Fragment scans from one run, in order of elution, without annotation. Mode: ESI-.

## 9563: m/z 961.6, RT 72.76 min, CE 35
915.1 <10000>; 913.3 <240>; 892.0 <123>; 738.4 <107>; 659.0 <299>
635.1 <263>

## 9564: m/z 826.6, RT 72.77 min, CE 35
781.2 <197>; 780.2 <1473>; 779.3 <475>; 778.1 <424>; 767.4 <2891>
766.3 <10000>; 765.6 <1254>; 764.3 <1285>; 758.3 <145>; 757.2 <130>
756.3 <391>; 280.2 <190>; 279.1 <240>

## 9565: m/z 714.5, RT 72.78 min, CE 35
668.2 <421>; 667.0 <683>; 550.3 <1233>; 534.4 <1102>; 533.4 <1271>
532.4 <2773>; 478.2 <688>; 453.3 <525>; 452.2 <2600>; 281.3 <1569>
280.2 <1418>; 279.2 <10000>; 278.2 <1573>; 277.2 <5889>; 267.2 <801>
256.2 <953>; 255.2 <4353>; 253.2 <2683>

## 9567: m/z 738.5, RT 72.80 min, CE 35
668.8 <145>; 477.1 <276>; 476.2 <1865>; 458.1 <336>; 280.2 <1976>
279.2 <10000>

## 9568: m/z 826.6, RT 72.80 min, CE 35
781.3 <152>; 780.3 <1180>; 779.4 <461>; 778.0 <485>; 767.3 <1288>
766.3 <10000>; 764.3 <883>; 763.6 <172>; 758.3 <223>; 757.4 <169>
756.1 <222>; 280.2 <123>; 279.3 <392>

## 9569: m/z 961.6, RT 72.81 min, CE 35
915.1 <10000>; 913.3 <228>; 892.1 <105>; 659.1 <294>; 635.1 <263>

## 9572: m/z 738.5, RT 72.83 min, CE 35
691.5 <115>; 668.9 <106>; 477.3 <321>; 476.2 <1455>; 458.3 <225>
280.2 <1658>; 279.2 <10000>

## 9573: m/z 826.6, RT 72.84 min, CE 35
781.1 <196>; 780.1 <1237>; 779.3 <514>; 778.0 <481>; 767.4 <2478>
766.3 <10000>; 765.6 <1246>; 764.2 <1193>; 758.0 <151>; 757.1 <134>
756.2 <576>; 280.2 <152>; 279.3 <215>

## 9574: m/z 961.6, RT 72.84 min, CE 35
915.1 <10000>; 913.1 <173>; 892.1 <125>; 659.0 <253>; 635.1 <262>

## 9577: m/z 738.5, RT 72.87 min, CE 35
692.5 <150>; 669.2 <125>; 668.4 <161>; 477.3 <275>; 476.1 <1707>
458.1 <139>; 280.2 <1445>; 279.1 <10000>

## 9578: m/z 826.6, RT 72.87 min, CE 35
781.3 <216>; 780.2 <1290>; 779.2 <300>; 778.0 <665>; 767.3 <1351>
766.3 <10000>; 765.6 <1153>; 764.2 <1002>; 758.2 <134>; 757.3 <121>
756.2 <517>; 280.3 <192>; 279.3 <356>

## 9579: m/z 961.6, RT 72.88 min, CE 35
915.1 <10000>; 913.2 <233>; 891.9 <164>; 738.3 <107>; 659.1 <264>
635.1 <332>

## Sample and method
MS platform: Thermo Scientific LTQ FT
